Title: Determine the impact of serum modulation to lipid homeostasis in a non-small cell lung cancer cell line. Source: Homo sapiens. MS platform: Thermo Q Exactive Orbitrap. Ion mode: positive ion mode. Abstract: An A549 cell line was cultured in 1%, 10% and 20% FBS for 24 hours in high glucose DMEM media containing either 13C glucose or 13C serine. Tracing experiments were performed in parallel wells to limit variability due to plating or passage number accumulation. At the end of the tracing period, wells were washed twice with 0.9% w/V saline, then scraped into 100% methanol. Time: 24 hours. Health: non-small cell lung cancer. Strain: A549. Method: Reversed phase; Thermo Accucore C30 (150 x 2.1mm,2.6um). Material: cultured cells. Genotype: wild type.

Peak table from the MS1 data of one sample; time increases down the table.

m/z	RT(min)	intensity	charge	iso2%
857.862	23.13	2.7e5	-	-
867.824	23.13	2.6e5	-	-
853.777	23.13	1.3e5	-	-
863.881	23.13	1.3e5	-	-
852.776	23.13	1.2e5	-	-
833.782	23.14	7.4e5	1	106
823.748	23.14	7.2e5	1	36
837.795	23.14	6.9e5	1	83
820.738	23.14	5.7e5	-	-
841.808	23.14	5.5e5	-	-
807.766	23.14	4.7e5	1	100
829.768	23.14	4.1e5	1	-
998.815	23.14	4.0e5	1	35
794.722	23.14	3.9e5	1	-
851.842	23.14	3.9e5	-	-
853.848	23.14	3.7e5	1	85
871.837	23.14	3.5e5	1	-
911.780	23.14	2.6e5	1	39
859.868	23.14	2.5e5	-	-
803.753	23.14	2.3e5	-	-
827.761	23.14	2.3e5	-	-
828.764	23.14	2.0e5	-	-
855.784	23.14	1.9e5	-	-
881.870	23.14	1.5e5	-	-
923.819	23.14	1.1e5	-	-
845.822	23.15	7.0e5	1	100
831.775	23.15	6.2e5	1	-
817.800	23.15	5.6e5	1	97
821.813	23.15	5.1e5	1	80
815.793	23.15	4.8e5	1	-
846.753	23.15	4.8e5	-	-
811.779	23.15	4.7e5	1	85
836.791	23.15	3.9e5	-	-
805.759	23.15	3.6e5	1	-
829.840	23.15	3.4e5	1	83
875.850	23.15	3.2e5	-	-
825.827	23.15	3.2e5	1	87
857.790	23.15	3.2e5	-	-
797.732	23.15	2.9e5	1	41
869.831	23.15	2.8e5	1	-
877.857	23.15	2.5e5	1	68
864.813	23.15	2.2e5	-	-
1001.825	23.15	2.0e5	1	50
804.756	23.15	2.0e5	-	-
874.847	23.15	1.9e5	-	-
801.745	23.15	1.4e5	-	-
800.741	23.15	1.2e5	-	-
883.877	23.15	1.1e5	-	-
833.853	23.16	2.1e5	1	70
854.781	23.16	1.1e5	-	-
802.749	23.17	1.6e5	-	-
791.784	23.17	1.3e5	-	-
801.818	23.17	1.1e5	-	-
849.764	23.18	7.3e5	1	37
849.835	23.18	5.4e5	1	-
861.804	23.18	5.1e5	1	82
859.797	23.18	4.3e5	1	-
842.812	23.18	3.3e5	-	-
865.817	23.18	3.2e5	1	-
858.794	23.18	2.6e5	-	-
852.845	23.18	2.0e5	-	-
868.827	23.18	1.7e5	-	-
856.787	23.18	1.6e5	-	-
858.865	23.18	1.5e5	-	-
793.790	23.18	1.4e5	1	87
799.811	23.18	1.4e5	-	-
797.804	23.18	1.2e5	-	-
885.884	23.18	1.1e5	-	-
768.707	23.18	1.1e6	1	12
922.785	23.18	5.7e5	-	-
873.844	23.18	3.5e5	-	-
937.835	23.18	2.3e5	-	-
847.757	23.18	2.3e5	1	-
861.875	23.18	2.3e5	1	-
876.854	23.18	1.6e5	-	-
789.777	23.18	1.4e5	-	-
860.871	23.18	1.3e5	-	-
854.719	23.18	1.2e5	-	-
926.798	23.19	2.6e5	-	-
773.661	23.19	1.5e5	-	-
821.742	23.20	3.3e5	1	-
1055.795	23.20	1.2e5	1	-
927.802	23.22	2.3e5	-	-
610.595	23.22	2.2e5	-	-
913.826	23.22	1.5e5	1	-
934.824	23.22	1.2e5	-	-
1024.831	23.30	1.7e5	1	41
551.482	23.32	1.2e5	-	-
872.769	23.34	3.7e5	-	-
235.119	23.35	1.3e5	-	-
874.777	23.35	1.1e5	-	-
873.773	23.38	2.1e5	-	-
1091.805	23.38	1.6e5	2	-
973.802	23.38	1.3e5	-	-
1051.851	23.38	1.1e5	-	-
891.833	23.39	1.1e5	-	-
1000.831	23.40	2.0e5	-	-
953.756	23.41	3.9e5	1	-
972.797	23.41	1.6e5	-	-
972.740	23.42	1.5e5	1	56
973.883	23.42	1.4e5	-	-
967.864	23.43	6.0e5	1	50
959.837	23.43	4.1e5	1	-
957.831	23.43	2.6e5	1	-
1001.834	23.43	1.7e5	1	54
968.804	23.43	1.2e5	-	-
963.850	23.44	7.4e5	1	100
961.843	23.44	6.4e5	1	-
956.765	23.44	4.4e5	1	49
927.741	23.44	4.4e5	1	31
975.890	23.44	1.5e5	1	96
979.904	23.44	1.3e5	1	-
809.742	23.44	1.3e5	-	-
838.766	23.44	1.2e5	-	-
848.799	23.44	1.2e5	-	-
951.880	23.45	7.0e5	-	-
945.861	23.45	5.7e5	1	-
930.750	23.45	4.2e5	1	43
938.778	23.45	1.7e5	1	-
936.770	23.45	1.2e5	1	-
934.764	23.45	1.1e5	-	-
700.626	23.46	1.1e6	1	8
947.868	23.46	7.2e5	1	92
974.815	23.46	3.0e5	-	-
940.784	23.46	2.6e5	1	-
863.779	23.46	2.5e5	1	-
705.581	23.46	1.3e5	-	-
976.825	23.46	1.1e5	-	-
931.815	23.47	1.1e6	1	-
953.887	23.47	5.4e5	1	54
942.790	23.47	3.5e5	1	72
834.753	23.47	2.6e5	1	-
808.738	23.47	2.4e5	-	-
847.796	23.47	2.0e5	-	-
683.600	23.47	2.0e5	-	-
849.804	23.47	1.8e5	1	-
860.769	23.47	1.6e5	1	-
946.723	23.47	1.6e5	1	-
943.714	23.47	1.4e5	1	-
873.812	23.47	1.1e5	-	-
890.831	23.47	1.1e5	-	-
952.884	23.48	3.3e5	-	-
875.779	23.48	2.9e5	1	59
957.799	23.48	1.9e5	1	-
617.634	23.48	1.6e5	-	-
946.804	23.48	1.5e5	-	-
969.840	23.48	1.2e5	-	-
821.781	23.48	1.1e5	-	-
834.698	23.49	6.4e5	1	17
925.865	23.49	5.5e5	-	-
905.799	23.49	3.9e5	1	-
975.818	23.49	2.4e5	-	-
837.763	23.49	2.3e5	-	-
903.798	23.49	2.1e5	1	-
954.790	23.49	1.8e5	1	-
887.819	23.49	1.7e5	1	-
777.232	23.49	1.4e5	-	-
967.832	23.49	1.4e5	-	-
845.790	23.49	1.4e5	1	-
965.826	23.49	1.2e5	-	-
645.272	23.49	1.2e5	-	-
911.820	23.50	9.6e5	1	78
540.503	23.50	9.4e5	1	-
812.764	23.50	8.4e5	-	-
896.769	23.50	7.8e5	1	-
899.780	23.50	7.7e5	1	-
909.813	23.50	7.2e5	1	-
915.834	23.50	6.3e5	1	81
919.846	23.50	5.9e5	1	-
907.806	23.50	5.3e5	1	-
927.873	23.50	3.4e5	1	51
556.534	23.50	3.1e5	1	-
902.796	23.50	2.2e5	-	-
883.806	23.50	1.1e5	1	-
921.853	23.50	7.7e5	1	96
841.800	23.50	4.3e5	1	-
851.810	23.50	1.3e5	-	-
587.587	23.50	1.3e5	-	-
782.722	23.51	6.5e5	1	19
926.869	23.51	2.6e5	-	-
977.826	23.51	2.0e5	1	-
885.813	23.51	1.9e5	1	-
817.718	23.51	1.3e5	-	-
895.846	23.51	1.2e5	-	-
1128.814	23.52	1.6e5	-	-
1026.847	23.52	1.4e5	1	-
1129.314	23.53	4.3e5	2	-
1165.823	23.70	2.6e5	-	-
955.771	23.70	1.6e5	1	-
929.756	23.71	1.8e5	-	-
958.780	23.71	1.1e5	-	-
927.811	23.72	1.1e6	1	43
940.854	23.72	2.6e5	-	-
936.840	23.72	2.4e5	-	-
512.416	23.72	1.3e5	-	-
269.189	23.72	1.3e5	-	-
604.348	23.72	1.2e5	-	-
1166.323	23.73	3.9e5	2	-
932.766	23.73	1.4e5	1	-
941.857	23.74	4.1e5	1	-
